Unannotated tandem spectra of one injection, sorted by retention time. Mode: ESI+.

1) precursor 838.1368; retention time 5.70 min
828.4324:9
827.4277:17
654.3665:9
653.3637:18
638.3458:14
584.3263:12
583.3221:37
472.2897:10
455.2628:21
453.2455:21
425.2496:9
355.1567:8
342.1799:12
340.1574:17
296.1963:9
246.1150:13
245.1108:100
226.1141:13

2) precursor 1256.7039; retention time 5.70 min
1032.6136:15
933.5217:9
926.4979:13
829.4404:14
828.4321:59
827.4281:100
654.3679:17
653.3604:25
638.3519:11
637.3484:10
635.3502:14
584.3242:19
583.3203:54
455.2670:13
453.2487:17
373.1716:13
342.1791:14
245.1118:84

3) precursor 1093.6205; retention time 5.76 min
1032.6166:8
928.5059:8
927.4932:25
926.4941:53
865.4708:13
584.3295:22
583.3204:28
472.2943:9
472.2361:20
455.2627:12
454.2332:7
409.2397:7
345.1855:24
344.1816:100
342.1780:7
247.1309:7
229.1159:11
227.0997:32

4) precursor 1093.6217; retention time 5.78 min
1033.6156:7
1032.6064:7
928.5056:6
927.4988:24
926.4995:42
865.4744:10
638.3547:6
584.3230:9
583.3232:23
472.2398:7
455.2628:6
454.2284:6
345.1836:21
344.1800:100
342.1805:5
308.1920:6
227.1001:20
199.1059:6

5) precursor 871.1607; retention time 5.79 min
653.3636:27
638.3522:27
584.3238:18
583.3215:50
555.3297:10
455.2609:21
454.2345:13
453.2416:25
345.1794:12
344.1780:100
342.1803:18
340.1584:22
296.1967:15
229.1166:14
227.1001:47
226.1163:11
199.1060:15
197.1282:10

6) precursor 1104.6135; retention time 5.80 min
1104.6154:29
991.5397:16
991.0473:28
990.5494:33
927.5057:24
926.5021:46
638.3480:10
584.3289:9
583.3203:27
472.2412:8
455.2685:14
454.2333:12
345.1814:21
344.1802:100
342.1796:9
308.1959:9
227.1023:28
200.1381:25

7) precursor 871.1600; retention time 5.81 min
654.3640:12
653.3649:30
638.3471:18
635.3491:12
584.3281:22
583.3228:51
472.2900:11
455.2648:22
453.2447:25
345.1837:18
344.1803:100
342.1801:15
340.1611:19
229.1169:14
227.1013:34
226.1175:16
199.1047:16
197.1277:11

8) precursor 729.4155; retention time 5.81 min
638.3454:25
620.3408:19
584.3272:25
583.3246:100
472.2919:26
467.2664:18
455.2650:28
427.2629:17
345.1821:17
344.1805:75
342.1793:27
245.1248:15
229.1125:27
228.1319:34
227.0988:62
200.1374:76
199.1062:46
120.0816:16

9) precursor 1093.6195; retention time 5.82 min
1033.6111:6
1032.5996:8
928.4937:7
927.5078:22
926.4961:33
865.4821:6
584.3240:6
583.3240:21
472.2389:8
455.2697:7
345.1820:17
344.1784:100
342.1837:7
308.1974:4
247.1284:5
229.1139:8
227.1020:18
199.1058:6

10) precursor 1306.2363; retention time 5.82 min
1033.6158:8
1032.6051:10
928.5006:14
927.5022:55
926.4995:94
654.3622:23
653.3577:45
636.3361:8
635.3464:10
584.3302:14
583.3233:43
472.2427:15
455.2686:7
453.2450:10
345.1826:14
344.1803:100
340.1575:9
227.1021:22

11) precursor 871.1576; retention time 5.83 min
654.3721:12
653.3625:27
638.3514:17
636.3434:8
584.3268:18
583.3254:50
472.2917:11
455.2636:21
454.2441:10
453.2453:20
345.1852:19
344.1813:100
342.1809:20
340.1609:20
229.1163:9
227.1013:36
226.1183:13
199.1060:16

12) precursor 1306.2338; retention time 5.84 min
1032.5981:13
928.4990:18
927.4990:48
926.4954:99
654.3591:11
653.3611:42
636.3381:9
635.3510:10
584.3329:14
583.3227:37
472.2401:18
455.2649:11
454.2340:10
453.2446:14
345.1866:19
344.1799:100
340.1605:9
227.1002:26

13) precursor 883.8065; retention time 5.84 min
817.4375:43
817.0935:44
816.7726:31
653.3642:30
583.3211:20
454.2220:19
453.2431:57
425.2507:25
345.1845:23
344.1788:100
341.1622:33
340.1596:63
228.1285:15
227.0999:38
226.1151:55
201.1208:17
173.1276:26
115.0854:20

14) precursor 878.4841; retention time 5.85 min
834.4661:14
763.9383:14
653.3586:28
635.3459:14
584.3301:14
583.3214:35
473.2713:28
454.2460:16
453.2404:16
425.2464:14
345.1825:17
344.1800:100
342.1803:21
340.1607:38
296.1945:14
229.1126:14
227.0992:32
199.1060:22

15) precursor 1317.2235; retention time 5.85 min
1317.2177:47
928.4905:12
927.4986:37
926.5039:100
675.3396:24
654.3616:28
653.3609:45
636.3497:17
635.3520:24
585.3132:13
584.3222:19
583.3205:43
472.2411:14
453.2481:26
345.1817:30
344.1808:77
340.1605:17
227.1010:26

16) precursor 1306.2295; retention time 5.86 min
928.5052:15
927.5049:45
926.5010:92
654.3615:13
653.3644:34
638.3472:9
636.3421:9
585.3360:12
584.3264:15
583.3231:46
472.2418:16
455.2641:20
454.2371:8
453.2480:13
345.1801:14
344.1807:100
340.1631:9
227.0992:33

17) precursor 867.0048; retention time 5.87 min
653.3674:11
638.3551:13
583.3273:10
475.2820:7
474.2777:31
473.2744:100
455.2580:9
453.2432:7
376.2196:14
360.1889:7
344.1763:16
342.1772:14
314.1859:7
308.1911:6
245.1266:7
217.1362:7
199.1043:6
197.1247:7

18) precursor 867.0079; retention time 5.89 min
738.3902:7
638.3453:11
595.3229:9
583.3244:12
545.7993:10
474.2770:13
473.2750:100
425.2444:8
377.2319:10
376.2171:18
358.2078:8
344.1754:20
342.1803:12
296.1948:7
245.1278:13
230.1126:8
229.1561:8
200.1426:7

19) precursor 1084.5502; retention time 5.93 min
1084.5570:100
1065.5580:15
1032.6102:20
927.5086:14
926.4993:26
719.3238:16
691.3483:14
638.3471:20
610.3442:22
609.3366:16
583.3270:25
474.2688:15
401.1895:14
365.2250:22
344.1753:45
337.2216:14
245.1293:31
242.1495:15

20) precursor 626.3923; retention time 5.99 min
624.0330:31
623.0320:100
622.0227:5
559.0214:4
542.0178:3
541.0103:12
478.9949:8
456.9908:3
361.2047:3
360.1876:11
273.1310:4
269.9377:2
267.2083:3
263.1395:10
239.2132:4
183.1468:4
140.1392:2

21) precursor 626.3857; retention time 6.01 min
624.0311:35
623.0292:100
622.0262:6
560.0154:2
559.0287:3
542.0104:3
541.0056:16
540.0093:6
478.9727:2
477.9895:2
476.9918:2
416.9866:2
360.1864:6
263.1396:4
211.1403:2
183.1462:2

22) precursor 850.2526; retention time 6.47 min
445.1163:17
430.0905:12
429.0858:40
373.0947:16
372.1009:15
371.1028:40
359.0293:21
357.0611:16
356.0697:36
355.0688:100
341.0195:21
300.0631:13
299.0598:39
297.0827:11
281.0504:13
266.9984:13
225.0444:12
223.0634:18

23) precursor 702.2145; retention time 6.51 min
429.0875:23
371.0995:20
360.0265:13
359.0250:37
357.0653:18
356.0689:29
355.0688:100
342.0178:11
341.0175:16
300.0618:10
299.0602:42
297.0795:12
285.0088:32
281.0507:22
266.9984:15
225.0419:20
224.0637:9
223.0619:49

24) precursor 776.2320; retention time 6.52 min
445.1190:14
429.0855:25
372.1020:10
371.0976:31
359.0283:33
357.0708:11
356.0687:36
355.0694:100
341.0190:16
300.0609:11
299.0606:40
297.0818:10
285.0070:16
281.0499:11
267.0008:10
225.0428:13
223.0618:33
149.0439:10

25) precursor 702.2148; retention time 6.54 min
430.0884:10
429.0884:28
371.0994:24
360.0277:13
359.0278:38
357.0705:24
356.0699:41
355.0683:100
342.0226:12
341.0188:24
299.0603:45
285.0075:26
281.0504:25
266.9969:18
225.0426:28
223.0624:48
167.0556:12
149.0429:15

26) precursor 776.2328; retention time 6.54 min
429.0851:22
373.0872:10
372.1006:10
371.0984:27
360.0230:11
359.0252:23
357.0685:21
356.0698:34
355.0699:100
341.0163:13
301.0605:8
300.0635:12
299.0595:38
297.0808:9
285.0067:16
281.0493:14
225.0437:15
223.0626:30

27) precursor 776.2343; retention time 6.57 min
429.0869:21
373.0825:9
372.1003:13
371.1007:32
360.0234:9
359.0282:25
357.0708:22
356.0699:42
355.0685:100
341.0161:18
299.0605:50
285.0081:31
281.0499:18
267.0000:12
225.0428:17
224.0634:9
223.0624:33
149.0455:10

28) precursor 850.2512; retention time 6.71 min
445.1303:11
431.0916:14
430.0875:19
429.0909:30
373.0925:11
372.0980:16
371.1006:41
359.0305:16
358.0595:13
356.0702:51
355.0709:100
341.0166:16
299.0629:42
297.0779:11
281.0496:26
225.0370:12
223.0647:26
147.0604:11

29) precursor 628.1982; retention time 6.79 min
429.0853:14
371.0983:30
359.0290:15
357.0645:19
356.0670:36
355.0681:100
341.0149:13
301.0572:6
300.0616:7
299.0578:31
297.0810:6
285.0095:25
281.0534:16
266.9969:19
225.0394:27
224.0611:11
223.0622:52
167.0538:7

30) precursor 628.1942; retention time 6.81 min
371.0997:15
359.0283:20
357.0693:15
356.0688:36
355.0690:100
341.0148:17
301.0598:6
300.0605:11
299.0596:43
297.0809:6
286.0094:8
285.0087:34
281.0489:26
266.9984:21
225.0417:24
224.0621:11
223.0624:54
207.0307:9

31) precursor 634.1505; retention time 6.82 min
634.1499:100
374.0944:16
361.0303:17
359.0631:35
358.0672:47
357.0654:50
356.0686:71
355.0666:21
301.0595:37
300.0602:38
299.0581:22
289.0052:18
287.0133:27
268.9993:16
226.0416:16
225.0584:38
224.0634:34
223.0627:34

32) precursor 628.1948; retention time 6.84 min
372.1022:9
371.0964:11
359.0258:16
357.0677:23
356.0696:30
355.0682:100
342.0161:11
341.0169:23
300.0569:11
299.0607:55
286.0095:12
285.0094:42
281.0474:21
266.9969:22
225.0421:29
224.0615:11
223.0610:60
149.0411:9

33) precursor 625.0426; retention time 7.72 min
623.0328:32
622.0301:100
558.0178:4
541.0102:3
540.0072:13
477.9924:5
476.0000:3
455.9887:3
415.9740:3
393.9722:3

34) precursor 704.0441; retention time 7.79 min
646.0031:5
644.9982:13
644.0100:100
643.9355:6
643.8492:5
500.9019:5
478.9096:5
433.9765:4
398.9760:6
397.0128:4
380.9737:5
375.9122:5
366.8567:5
324.9898:4
276.9809:5
232.9128:5
182.9932:6
170.9583:6

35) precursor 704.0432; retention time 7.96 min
687.8429:5
644.9973:17
644.0080:100
643.9019:5
602.0316:9
580.9883:4
419.2166:5
396.2007:5
371.9375:4
370.0041:5
308.9992:5
226.0092:5
225.0388:5

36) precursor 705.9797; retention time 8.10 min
685.9713:6
646.0131:10
645.0156:19
644.0134:100
622.0158:6
602.0358:7
602.0140:6
550.0046:7
500.8484:6
499.9022:6
170.9545:7
162.9652:7

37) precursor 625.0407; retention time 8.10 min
623.0322:32
622.0295:100
558.0156:4
541.0090:2
540.0070:12
477.9881:5
475.9917:3
455.9856:2
413.9746:2
393.9695:3

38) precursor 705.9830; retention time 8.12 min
705.9924:19
646.0193:6
645.0252:15
644.0103:100
622.0297:13
608.9210:5
603.0279:8
602.0251:7
564.8314:5
555.2572:6
411.8801:7
326.8059:6
292.8350:7
289.9460:6
84.0799:6

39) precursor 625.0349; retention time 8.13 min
623.0308:30
622.0292:100
558.0169:4
541.0073:3
540.0060:12
477.9883:4
475.9934:3
393.9696:2

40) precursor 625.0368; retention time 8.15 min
623.0332:32
622.0308:100
558.0173:4
541.0096:3
540.0084:11
477.9915:5
475.9957:2
393.9728:3
331.9544:2

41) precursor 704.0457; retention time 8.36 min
646.0270:6
645.0206:22
644.0154:100
602.0213:8
583.0365:6
345.8743:6

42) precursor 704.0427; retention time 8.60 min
685.9479:4
665.6345:4
645.0009:13
644.0103:100
643.7881:4
602.0242:10
540.0076:4
539.8861:5
520.0386:5
476.9791:4
420.9434:6
340.9381:5
259.0283:5
237.0268:5
214.2461:4
204.0010:5

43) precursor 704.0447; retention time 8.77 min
685.9701:8
646.0096:7
645.0355:15
644.9889:15
644.0104:100
622.0215:8
602.0284:9
520.9470:6
269.9548:6
162.0132:6

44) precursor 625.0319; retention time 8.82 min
623.0308:31
622.0286:100
558.0156:4
541.0073:3
540.0051:12
477.9863:5
475.9941:3
455.9896:3
393.9687:4

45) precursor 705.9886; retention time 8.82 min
705.9815:13
685.9898:8
645.0099:8
644.0806:5
644.0123:100
623.0670:4
622.0212:10
617.8358:4
602.0175:7
600.7754:4
548.1334:4
392.7994:3
319.9829:4
263.2036:4
185.0443:5
86.0979:6

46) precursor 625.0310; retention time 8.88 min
623.0318:30
622.0281:100
558.0151:3
541.0073:3
540.0039:10
477.9882:4
475.9900:3
455.9854:2
393.9680:2

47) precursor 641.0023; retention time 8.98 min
637.9830:46
603.0399:36
602.0232:100
543.8956:40
542.0009:43
541.0173:45
526.9419:39
413.0089:38
321.0095:41
270.9929:40
238.8810:51

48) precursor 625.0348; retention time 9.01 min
623.0306:30
622.0280:100
558.0137:3
541.0092:3
540.0060:12
477.9889:5
475.9903:4
455.9848:3
413.9750:2
393.9696:3

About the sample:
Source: Staphylococcus aureus
Instrument: impact
Medium: RPMI + 10% LB
Time: 5.25 h
Strain: D592
Method: positive polarity, MS2
Project: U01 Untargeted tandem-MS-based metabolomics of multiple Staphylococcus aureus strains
